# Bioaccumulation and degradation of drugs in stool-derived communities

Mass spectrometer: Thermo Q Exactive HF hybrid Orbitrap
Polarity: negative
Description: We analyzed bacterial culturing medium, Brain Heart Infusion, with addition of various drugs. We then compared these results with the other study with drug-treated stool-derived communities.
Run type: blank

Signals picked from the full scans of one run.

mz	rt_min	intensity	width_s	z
310.767	2.24	4.7e4	3	-
230.882	2.25	1.8e5	6	-
174.864	2.25	1.6e5	3	-
366.783	2.25	1.2e5	2	-
320.778	2.25	1.2e5	5	-
368.781	2.25	9.6e4	2	-
168.875	2.25	9.5e4	4	-
159.878	2.25	5.9e4	2	-
189.810	2.25	4.5e4	2	-
104.953	2.25	4.3e4	8	-
248.887	2.26	1.5e5	10	-
265.877	2.26	1.1e5	2	-
168.886	2.26	5.4e4	1	-
180.066	2.26	4.2e4	5	-
142.981	2.26	8.3e4	3	-
130.957	2.26	7.8e4	12	-
216.877	2.26	7.2e4	3	-
199.886	2.26	6.6e4	2	-
250.884	2.26	5.8e4	2	-
153.899	2.26	5.1e4	9	-
400.792	2.26	4.0e4	3	-
137.035	2.26	3.8e4	11	-
317.006	2.26	3.8e4	3	-
337.030	2.26	3.2e4	6	-
94.980	2.27	1.1e5	4	-
165.022	2.27	1.1e5	7	-
273.017	2.27	5.1e4	17	-
264.947	2.27	4.7e4	3	-
138.987	2.27	4.3e4	8	-
224.846	2.27	2.8e4	5	-
307.002	2.27	2.7e4	8	-
124.954	2.27	2.7e4	2	-
222.850	2.28	8.5e4	15	-
226.978	2.28	7.1e4	6	-
208.973	2.28	5.9e4	5	-
196.921	2.28	3.9e4	4	-
321.018	2.28	3.3e4	6	-
273.891	2.28	2.6e4	3	-
142.995	2.28	2.5e4	4	-
422.032	2.28	1.6e5	2	-
